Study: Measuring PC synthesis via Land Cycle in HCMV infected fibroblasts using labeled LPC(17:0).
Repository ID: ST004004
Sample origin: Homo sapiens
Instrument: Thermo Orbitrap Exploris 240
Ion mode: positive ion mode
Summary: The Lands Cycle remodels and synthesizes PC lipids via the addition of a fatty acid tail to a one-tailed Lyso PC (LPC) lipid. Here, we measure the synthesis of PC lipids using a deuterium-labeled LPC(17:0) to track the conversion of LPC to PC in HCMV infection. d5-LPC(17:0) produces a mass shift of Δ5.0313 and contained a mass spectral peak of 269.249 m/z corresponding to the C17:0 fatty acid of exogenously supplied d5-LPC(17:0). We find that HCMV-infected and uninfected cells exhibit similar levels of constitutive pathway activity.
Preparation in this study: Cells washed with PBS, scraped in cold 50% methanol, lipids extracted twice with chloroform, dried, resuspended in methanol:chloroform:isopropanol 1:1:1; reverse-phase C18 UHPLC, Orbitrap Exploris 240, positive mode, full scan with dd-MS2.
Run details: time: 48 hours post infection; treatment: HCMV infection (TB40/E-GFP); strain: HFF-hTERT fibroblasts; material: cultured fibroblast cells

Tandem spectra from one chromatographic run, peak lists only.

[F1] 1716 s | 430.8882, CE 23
{"peak_list": [[361.027,1000],[101.014,407],[176.198,350],[136.882,344]]}

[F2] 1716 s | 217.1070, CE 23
{"peak_list": [[217.106,1000],[155.070,284],[119.945,217],[191.089,216],[117.130,209],[210.960,204],[69.089,202],[68.942,199],[133.955,198],[66.063,195]]}

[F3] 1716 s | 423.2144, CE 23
{"peak_list": [[423.214,1000],[300.151,150],[202.016,144],[69.007,122],[51.013,121]]}

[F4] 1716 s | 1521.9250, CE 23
{"peak_list": [[721.968,1000],[267.845,984]]}

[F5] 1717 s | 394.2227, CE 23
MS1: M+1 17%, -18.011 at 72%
{"peak_list": [[389.403,1000],[98.870,898],[141.955,873],[218.010,814],[120.923,792]]}

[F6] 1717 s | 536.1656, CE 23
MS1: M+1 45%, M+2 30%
{"peak_list": [[299.061,1000],[415.036,815],[281.051,672],[503.109,406],[329.874,391],[526.776,370],[149.045,365],[62.072,364],[92.881,349],[123.932,337]]}

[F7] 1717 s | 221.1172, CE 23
{"peak_list": [[221.117,1000],[90.977,334],[100.408,105],[82.554,100],[71.598,87],[64.053,85],[63.438,79],[63.350,77],[81.302,76],[72.673,75]]}

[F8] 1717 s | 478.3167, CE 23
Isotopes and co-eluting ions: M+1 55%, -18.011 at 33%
{"peak_list": [[213.890,1000],[369.176,958],[421.408,852],[65.944,786],[201.050,745]]}

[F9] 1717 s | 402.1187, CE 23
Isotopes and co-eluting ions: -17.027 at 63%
{"peak_list": [[118.022,1000],[116.955,950],[319.091,934],[78.925,873],[245.758,864],[78.956,775]]}

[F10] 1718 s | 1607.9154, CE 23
{"peak_list": [[202.089,1000],[198.745,647],[187.948,641],[297.092,582]]}

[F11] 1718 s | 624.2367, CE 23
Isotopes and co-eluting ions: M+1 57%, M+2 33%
{"peak_list": [[71.898,1000],[352.829,836],[371.771,826],[518.138,824],[309.294,764],[313.094,753],[270.261,737],[254.034,732],[518.195,732]]}

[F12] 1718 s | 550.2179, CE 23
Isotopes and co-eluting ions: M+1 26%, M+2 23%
{"peak_list": [[143.931,1000],[325.283,949],[104.006,861],[58.652,839],[84.421,811]]}

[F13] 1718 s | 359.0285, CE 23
{"peak_list": [[252.978,1000],[88.992,949],[162.899,928],[119.989,915]]}

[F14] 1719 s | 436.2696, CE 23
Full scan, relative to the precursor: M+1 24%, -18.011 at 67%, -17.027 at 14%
{"peak_list": [[240.248,1000],[54.951,990],[98.898,970],[94.004,929],[98.959,925],[373.312,914],[106.050,886]]}

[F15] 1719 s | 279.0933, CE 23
{"peak_list": [[279.094,1000],[230.166,232],[264.075,228],[258.896,214]]}

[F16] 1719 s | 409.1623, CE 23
{"peak_list": [[409.163,1000],[210.935,362],[318.792,349],[361.427,291],[363.962,290],[129.007,285]]}

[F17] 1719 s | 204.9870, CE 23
{"peak_list": [[204.987,1000],[202.089,184],[88.978,155],[111.897,97],[58.037,92],[152.987,90]]}

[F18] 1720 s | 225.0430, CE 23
{"peak_list": [[225.043,1000],[51.946,413],[104.045,338],[88.973,329],[165.083,323]]}

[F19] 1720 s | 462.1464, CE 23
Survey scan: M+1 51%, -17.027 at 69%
{"peak_list": [[394.020,1000],[75.992,999],[147.136,944],[88.979,937],[199.834,859]]}

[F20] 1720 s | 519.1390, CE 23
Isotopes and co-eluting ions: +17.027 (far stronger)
{"peak_list": [[299.060,1000],[513.070,970],[115.897,844],[113.151,807]]}

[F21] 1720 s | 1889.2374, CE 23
{"peak_list": [[745.959,1000],[233.481,964],[1821.650,964],[1730.365,900],[854.889,865],[175.676,847]]}

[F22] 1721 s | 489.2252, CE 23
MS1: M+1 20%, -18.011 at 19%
{"peak_list": [[489.225,1000],[202.066,180],[62.089,112],[308.706,110],[115.139,103],[98.869,103],[457.260,102],[75.969,94],[81.993,92]]}

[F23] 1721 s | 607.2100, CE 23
{"peak_list": [[442.529,1000],[507.324,828],[406.670,784],[535.348,772],[122.143,750],[495.312,730],[434.763,659]]}

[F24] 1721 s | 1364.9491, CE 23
{"peak_list": [[1025.448,1000],[341.422,988],[1243.845,981],[357.273,937],[368.408,806]]}

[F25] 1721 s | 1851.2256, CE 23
{"peak_list": [[1316.216,1000],[430.781,819],[256.115,808],[239.390,799],[313.244,725],[558.021,709],[220.067,703],[317.637,692],[467.544,692]]}

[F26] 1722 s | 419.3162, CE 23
{"peak_list": [[384.808,1000],[268.934,965],[193.878,922],[71.062,789],[189.879,744]]}

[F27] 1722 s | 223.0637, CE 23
{"peak_list": [[223.064,1000],[76.948,142],[187.969,142],[135.102,140]]}

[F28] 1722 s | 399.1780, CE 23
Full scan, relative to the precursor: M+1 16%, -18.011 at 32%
{"peak_list": [[399.177,1000],[370.883,31],[96.063,25],[55.038,25],[70.903,25],[265.968,24],[64.900,24],[69.095,23]]}

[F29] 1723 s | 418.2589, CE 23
{"peak_list": [[105.061,1000],[53.952,977],[206.948,976],[251.073,975],[298.016,939]]}

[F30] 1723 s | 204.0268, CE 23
{"peak_list": [[204.027,1000],[88.978,151],[199.214,142],[85.029,129],[117.051,123],[155.019,122],[145.136,120]]}

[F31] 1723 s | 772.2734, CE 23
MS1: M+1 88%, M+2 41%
{"peak_list": [[80.948,1000],[239.095,971],[330.907,906],[107.967,848],[228.791,803]]}

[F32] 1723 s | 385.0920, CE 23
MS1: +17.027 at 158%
{"peak_list": [[385.093,1000],[178.089,99],[207.185,97],[251.283,92]]}

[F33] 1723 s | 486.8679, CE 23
{"peak_list": [[199.433,1000],[136.706,893],[317.417,877],[189.165,867],[330.715,785]]}

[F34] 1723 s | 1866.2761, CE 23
{"peak_list": [[196.603,1000],[1628.580,980],[944.944,965],[1371.577,959],[176.185,950],[1080.528,907],[1257.162,904],[1020.954,902],[1191.587,889],[436.958,860]]}

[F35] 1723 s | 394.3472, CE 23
{"peak_list": [[394.346,1000],[158.614,333],[58.712,310],[144.029,300],[272.519,299],[95.376,298],[52.815,296],[158.603,293],[100.503,286],[137.355,267]]}

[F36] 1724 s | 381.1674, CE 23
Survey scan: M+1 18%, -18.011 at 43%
{"peak_list": [[381.167,1000],[62.060,80],[75.034,73],[243.167,72]]}

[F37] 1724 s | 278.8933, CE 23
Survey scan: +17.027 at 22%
{"peak_list": [[61.975,1000],[102.955,963],[232.788,901]]}

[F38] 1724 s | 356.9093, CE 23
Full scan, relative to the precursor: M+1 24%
{"peak_list": [[57.961,1000],[325.190,902],[287.006,818],[75.036,754],[235.959,738],[211.089,658]]}

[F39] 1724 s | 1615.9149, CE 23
{"peak_list": [[294.191,1000],[256.624,896],[570.141,889],[350.830,889],[288.354,881],[584.367,881],[340.544,875],[292.395,857],[1499.480,834],[192.859,814]]}

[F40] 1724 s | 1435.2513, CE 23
{"peak_list": [[202.165,1000],[1357.714,998],[372.461,968],[1054.427,909],[1385.775,901],[565.686,861],[376.257,817]]}

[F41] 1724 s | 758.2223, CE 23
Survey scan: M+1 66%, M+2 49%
{"peak_list": [[299.062,1000],[429.088,583],[503.107,468],[355.070,437],[359.028,363],[415.037,317],[281.051,296],[221.084,182],[239.095,167],[167.056,111]]}

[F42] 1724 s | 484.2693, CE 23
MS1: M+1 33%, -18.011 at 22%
{"peak_list": [[287.960,1000],[301.378,990],[202.813,989],[185.173,978],[214.905,917],[80.088,859]]}

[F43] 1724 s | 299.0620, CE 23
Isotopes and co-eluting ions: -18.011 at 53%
{"peak_list": [[299.061,1000],[232.878,841],[57.086,772]]}

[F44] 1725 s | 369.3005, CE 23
{"peak_list": [[369.300,1000],[127.112,400],[88.978,393],[328.974,350],[146.175,312]]}

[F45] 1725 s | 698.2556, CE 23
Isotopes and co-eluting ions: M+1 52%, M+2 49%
{"peak_list": [[239.094,1000],[80.948,956],[506.972,918],[344.858,900],[135.173,865],[641.699,851],[300.671,847],[136.007,836],[88.950,820],[219.873,806]]}

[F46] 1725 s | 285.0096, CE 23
{"peak_list": [[70.081,1000],[175.079,817],[120.841,783]]}

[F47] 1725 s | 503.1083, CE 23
{"peak_list": [[299.062,1000],[415.037,667],[503.107,512],[281.052,350],[359.029,312],[415.005,205],[209.978,205],[203.052,186]]}

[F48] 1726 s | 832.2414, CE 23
{"peak_list": [[355.070,1000],[299.063,278],[429.088,171],[415.037,141],[503.107,139],[281.051,113],[239.095,101],[185.789,94],[496.329,87],[593.527,82]]}

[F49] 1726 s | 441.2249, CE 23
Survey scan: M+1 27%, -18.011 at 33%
{"peak_list": [[441.225,1000],[172.953,56],[66.959,50]]}

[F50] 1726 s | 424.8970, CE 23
{"peak_list": [[59.914,1000],[114.863,963],[302.989,944],[202.174,890],[152.001,862]]}

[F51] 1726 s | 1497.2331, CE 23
{"peak_list": [[176.848,1000],[991.934,986],[665.220,976],[1060.517,940],[418.369,843],[284.918,810]]}

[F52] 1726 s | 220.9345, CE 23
{"peak_list": [[90.976,1000],[141.742,234],[70.831,232],[106.351,224],[72.204,211],[61.157,210],[95.228,209],[66.210,202],[87.727,191]]}

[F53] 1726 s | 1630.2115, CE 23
{"peak_list": [[500.453,1000],[204.379,988],[750.110,965],[188.858,953],[321.904,845]]}

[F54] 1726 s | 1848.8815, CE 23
{"peak_list": [[994.046,1000],[377.160,999],[1226.063,960],[650.755,935],[511.222,930],[909.401,918],[167.059,910],[1087.363,870],[1024.835,818],[425.834,790]]}

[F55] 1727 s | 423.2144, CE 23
{"peak_list": [[423.214,1000],[55.973,123],[52.979,120],[215.982,120],[156.201,116],[51.966,115],[80.868,115]]}

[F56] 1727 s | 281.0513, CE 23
{"peak_list": [[247.219,1000],[146.110,819],[98.103,812],[272.275,808],[255.285,790],[140.858,754],[247.292,744],[84.903,741],[103.975,716]]}

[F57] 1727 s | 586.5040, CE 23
{"peak_list": [[88.978,1000],[111.025,971],[293.138,875],[112.990,870],[203.183,859],[494.707,838],[90.032,775]]}

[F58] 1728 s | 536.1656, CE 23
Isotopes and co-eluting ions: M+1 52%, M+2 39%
{"peak_list": [[299.061,1000],[415.036,448],[281.051,373],[224.047,334],[128.954,306],[395.009,290]]}

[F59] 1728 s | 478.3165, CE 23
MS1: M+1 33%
{"peak_list": [[101.941,1000],[180.177,986],[378.757,895],[379.970,881],[416.955,854],[434.996,794]]}

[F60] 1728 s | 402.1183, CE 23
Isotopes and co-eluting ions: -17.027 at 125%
{"peak_list": [[66.169,1000],[55.957,975],[73.833,970],[241.420,968],[108.356,954],[163.594,872],[56.870,865]]}

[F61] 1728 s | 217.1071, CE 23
{"peak_list": [[217.106,1000],[202.065,444],[102.947,248],[128.052,210],[57.939,205]]}

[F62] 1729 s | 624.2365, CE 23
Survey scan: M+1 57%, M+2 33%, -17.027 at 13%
{"peak_list": [[295.103,1000],[333.824,736],[568.093,728],[339.745,711],[88.978,692],[121.923,684],[148.101,671]]}

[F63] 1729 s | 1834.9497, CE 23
{"peak_list": [[1160.832,1000],[998.650,944],[1168.721,917],[666.822,914],[247.379,908],[241.456,883],[172.436,849],[673.507,826],[249.938,822],[382.189,809]]}

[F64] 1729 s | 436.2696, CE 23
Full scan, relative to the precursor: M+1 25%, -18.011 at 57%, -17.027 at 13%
{"peak_list": [[360.743,1000],[363.259,990],[235.021,982],[216.828,973],[368.022,970],[388.895,953]]}

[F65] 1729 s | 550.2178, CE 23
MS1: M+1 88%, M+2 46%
{"peak_list": [[238.932,1000],[90.892,992],[129.868,960],[471.347,950],[285.120,944],[272.895,884],[87.032,833],[108.017,819]]}

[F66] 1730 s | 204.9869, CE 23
{"peak_list": [[204.987,1000],[88.978,168],[130.056,127],[74.080,110],[166.917,106],[49.996,98],[179.065,97]]}

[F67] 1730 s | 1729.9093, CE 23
{"peak_list": [[1393.009,1000],[1293.267,973],[290.535,939],[570.426,910],[425.366,901],[887.062,871],[679.497,826],[199.643,794],[440.067,760]]}

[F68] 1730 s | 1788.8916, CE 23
{"peak_list": [[1621.705,1000],[1404.222,734],[965.251,719],[419.183,661],[213.707,657],[869.903,655],[309.468,612]]}

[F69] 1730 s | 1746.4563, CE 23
{"peak_list": [[213.898,1000],[660.131,881],[214.890,799],[476.228,766],[416.393,762],[195.969,738],[226.533,728]]}

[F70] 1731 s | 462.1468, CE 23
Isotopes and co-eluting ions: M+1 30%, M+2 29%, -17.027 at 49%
{"peak_list": [[266.702,1000],[213.805,768],[152.156,707],[292.258,699],[244.134,686],[168.954,647],[253.762,645]]}

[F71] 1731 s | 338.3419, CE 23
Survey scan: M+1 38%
{"peak_list": [[338.342,1000],[161.051,205],[72.986,196],[52.977,185],[185.199,182]]}

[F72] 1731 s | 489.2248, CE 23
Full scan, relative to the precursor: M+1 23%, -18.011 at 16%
{"peak_list": [[489.226,1000],[400.981,152],[456.227,104],[181.217,93],[215.049,86]]}

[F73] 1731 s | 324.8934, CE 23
{"peak_list": [[59.124,1000],[95.617,978],[60.642,908],[91.485,867],[88.661,856],[70.798,847],[70.930,809],[93.541,783],[64.977,780],[78.313,729]]}

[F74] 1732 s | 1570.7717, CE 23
{"peak_list": [[411.356,1000],[214.255,992],[711.246,979],[698.098,905],[344.272,886],[257.046,884],[601.168,867],[699.660,850],[541.453,841],[152.386,820]]}

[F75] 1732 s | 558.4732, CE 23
{"peak_list": [[212.043,1000],[228.121,881],[153.888,862],[188.950,833]]}

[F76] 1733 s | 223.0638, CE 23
{"peak_list": [[223.063,1000],[181.801,253],[101.095,227],[195.929,220],[190.196,212],[87.894,205],[51.007,184]]}

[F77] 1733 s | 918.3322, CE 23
{"peak_list": [[824.860,1000],[752.379,978],[107.966,913],[152.001,863],[130.034,832],[222.136,812],[470.956,807],[302.344,775]]}

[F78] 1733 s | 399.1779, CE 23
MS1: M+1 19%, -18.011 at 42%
{"peak_list": [[399.178,1000],[153.951,27],[287.853,26],[272.804,26],[117.991,25],[194.901,25],[73.982,24]]}

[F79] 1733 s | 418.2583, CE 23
{"peak_list": [[333.920,1000],[184.067,972],[70.015,896],[67.943,895],[370.928,848],[70.072,842],[70.973,779]]}

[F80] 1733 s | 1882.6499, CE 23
{"peak_list": [[1056.767,1000],[1054.829,979],[394.377,972],[221.006,848],[428.751,805],[286.140,803],[612.703,801],[202.781,771]]}

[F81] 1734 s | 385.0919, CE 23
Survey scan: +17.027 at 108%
{"peak_list": [[385.092,1000],[108.939,100],[375.145,88],[315.086,88]]}

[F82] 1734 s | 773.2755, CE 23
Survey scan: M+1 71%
{"peak_list": [[375.156,1000],[197.768,992],[424.084,949],[442.108,934]]}

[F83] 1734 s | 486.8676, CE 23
{"peak_list": [[267.854,1000],[84.936,965],[308.976,909],[183.221,893],[84.111,887],[454.095,872],[402.949,843],[309.210,820]]}

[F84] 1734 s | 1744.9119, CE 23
{"peak_list": [[228.938,1000],[1251.548,922],[488.342,884],[350.871,869],[1396.797,864],[511.540,850],[343.112,803],[189.932,785],[162.119,784],[453.626,783]]}

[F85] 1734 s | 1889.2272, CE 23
{"peak_list": [[968.556,1000],[208.102,976],[186.908,971],[597.246,966],[947.166,947],[155.735,898],[156.467,856],[209.107,841],[164.958,827]]}

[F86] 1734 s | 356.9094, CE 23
{"peak_list": [[160.002,1000],[195.188,998],[287.008,976],[230.016,963],[252.038,923],[56.056,815]]}

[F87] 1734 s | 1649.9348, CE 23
{"peak_list": [[695.766,1000],[340.709,896],[1062.072,893],[1330.584,875],[706.946,854],[1407.227,851],[303.604,810],[247.935,780]]}

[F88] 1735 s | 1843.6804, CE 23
{"peak_list": [[1462.344,1000],[663.466,726],[408.919,720],[405.344,709],[322.193,665],[160.134,618],[205.269,601],[198.996,563],[172.474,551],[156.896,541]]}

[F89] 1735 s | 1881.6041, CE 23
{"peak_list": [[1458.787,1000],[1040.030,966],[1643.064,891],[352.639,795],[402.964,793],[558.828,788],[352.611,787]]}

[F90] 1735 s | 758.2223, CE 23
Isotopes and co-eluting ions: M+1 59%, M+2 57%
{"peak_list": [[299.062,1000],[429.088,622],[503.108,619],[415.036,473],[355.070,448],[359.029,370],[281.051,322],[239.095,169],[167.056,131],[221.085,120]]}

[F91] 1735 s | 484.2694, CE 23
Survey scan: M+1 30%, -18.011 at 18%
{"peak_list": [[90.992,1000],[112.010,875],[438.995,870],[346.883,810],[76.921,793],[79.083,788],[193.139,785],[52.923,782],[117.148,764]]}

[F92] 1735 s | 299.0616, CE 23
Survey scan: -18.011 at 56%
{"peak_list": [[52.916,1000],[112.050,946],[262.178,878],[118.949,841],[82.895,836],[69.073,835],[196.154,830],[111.851,747]]}

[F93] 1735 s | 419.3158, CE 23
{"peak_list": [[85.873,1000],[170.049,934],[136.235,895],[74.392,889],[51.448,872],[79.753,867],[160.481,837]]}

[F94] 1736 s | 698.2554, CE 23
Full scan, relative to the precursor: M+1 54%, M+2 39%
{"peak_list": [[295.104,1000],[369.123,771],[239.095,719],[213.153,464],[274.005,444],[327.983,436],[395.659,436],[395.759,421],[267.965,412],[132.058,401]]}

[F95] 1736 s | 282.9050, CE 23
{"peak_list": [[88.978,1000],[215.276,613],[56.019,555],[238.289,455],[50.895,434]]}

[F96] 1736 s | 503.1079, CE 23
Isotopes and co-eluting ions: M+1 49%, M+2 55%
{"peak_list": [[299.062,1000],[415.036,705],[281.052,420],[212.852,333],[149.045,332],[228.940,298],[219.055,293],[372.315,289],[89.911,282],[314.118,272]]}

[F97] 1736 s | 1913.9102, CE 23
{"peak_list": [[868.899,1000],[587.198,993],[482.492,917],[450.566,898],[247.382,893],[532.660,858],[998.494,846],[187.976,794]]}

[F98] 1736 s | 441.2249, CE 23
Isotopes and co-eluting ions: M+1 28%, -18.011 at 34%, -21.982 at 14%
{"peak_list": [[441.224,1000],[386.392,66],[360.374,61],[90.992,57],[286.269,57],[125.836,55]]}

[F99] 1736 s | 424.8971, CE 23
{"peak_list": [[344.983,1000],[130.059,980],[175.118,955],[78.895,936],[62.039,880],[341.088,863]]}

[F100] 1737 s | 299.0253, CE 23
{"peak_list": [[225.940,1000],[220.078,985],[54.030,908]]}

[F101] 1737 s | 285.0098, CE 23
{"peak_list": [[104.094,1000],[228.936,987],[141.024,962],[105.909,944],[243.036,820],[272.322,818],[279.825,807]]}

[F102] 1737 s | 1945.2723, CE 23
{"peak_list": [[196.892,1000],[810.550,838],[249.892,816],[711.817,812],[1395.764,792],[724.218,786],[1441.898,784],[299.063,748],[401.226,710],[374.545,699]]}

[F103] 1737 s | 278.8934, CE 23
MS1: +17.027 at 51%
{"peak_list": [[214.203,1000],[91.894,895],[121.872,865],[223.974,828],[78.068,800]]}

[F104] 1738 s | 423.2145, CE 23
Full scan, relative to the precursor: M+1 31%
{"peak_list": [[423.215,1000],[87.097,120],[101.114,116],[206.249,114],[85.923,108],[65.910,106],[89.050,106]]}

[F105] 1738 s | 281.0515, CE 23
{"peak_list": [[281.052,1000],[67.882,940],[115.158,866],[226.051,820]]}

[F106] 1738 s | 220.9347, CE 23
{"peak_list": [[90.977,1000],[208.665,214],[103.650,209],[84.289,208],[208.180,194],[56.470,189]]}

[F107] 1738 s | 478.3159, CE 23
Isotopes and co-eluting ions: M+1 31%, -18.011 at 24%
{"peak_list": [[202.144,1000],[271.166,928],[63.972,924],[365.043,905],[221.187,872],[230.229,814],[102.988,814],[214.795,805]]}

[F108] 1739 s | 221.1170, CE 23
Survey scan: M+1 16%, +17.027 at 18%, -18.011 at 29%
{"peak_list": [[221.117,1000],[90.977,486],[69.953,96],[146.961,91],[166.903,89],[203.070,86],[62.000,80]]}

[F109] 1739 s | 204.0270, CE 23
{"peak_list": [[204.027,1000],[179.038,179],[116.080,154],[88.978,140],[191.231,137],[110.026,136]]}

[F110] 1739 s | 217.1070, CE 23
{"peak_list": [[217.107,1000],[155.070,343],[76.962,271],[122.889,250],[209.257,247],[175.833,233]]}

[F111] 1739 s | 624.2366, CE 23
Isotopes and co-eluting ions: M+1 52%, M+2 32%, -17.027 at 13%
{"peak_list": [[338.962,1000],[558.289,897],[186.960,896],[295.105,891],[72.005,863],[173.139,838],[245.742,821],[124.089,814]]}

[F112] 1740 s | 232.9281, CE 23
{"peak_list": [[140.836,1000],[218.896,964]]}

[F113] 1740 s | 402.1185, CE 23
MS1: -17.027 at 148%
{"peak_list": [[391.397,1000],[202.953,996],[228.846,965],[110.015,963],[52.076,946],[155.053,907],[204.026,872],[265.963,794]]}

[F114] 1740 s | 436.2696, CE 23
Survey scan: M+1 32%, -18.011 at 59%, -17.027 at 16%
{"peak_list": [[55.951,1000],[52.013,960],[312.946,902],[197.838,885],[53.959,875],[398.124,864],[254.319,853],[334.069,851],[390.930,845],[68.986,825]]}

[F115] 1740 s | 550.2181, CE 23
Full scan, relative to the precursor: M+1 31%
{"peak_list": [[547.169,1000],[397.260,930],[301.982,858],[66.882,857]]}

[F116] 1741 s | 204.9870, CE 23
{"peak_list": [[204.987,1000],[88.978,159],[47.945,113]]}

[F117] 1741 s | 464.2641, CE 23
{"peak_list": [[324.525,1000],[399.621,969],[57.124,964],[59.754,931],[163.878,931],[408.810,930],[86.421,922],[127.741,872]]}

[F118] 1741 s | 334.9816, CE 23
{"peak_list": [[205.023,1000],[223.755,655],[54.044,595],[55.060,592]]}
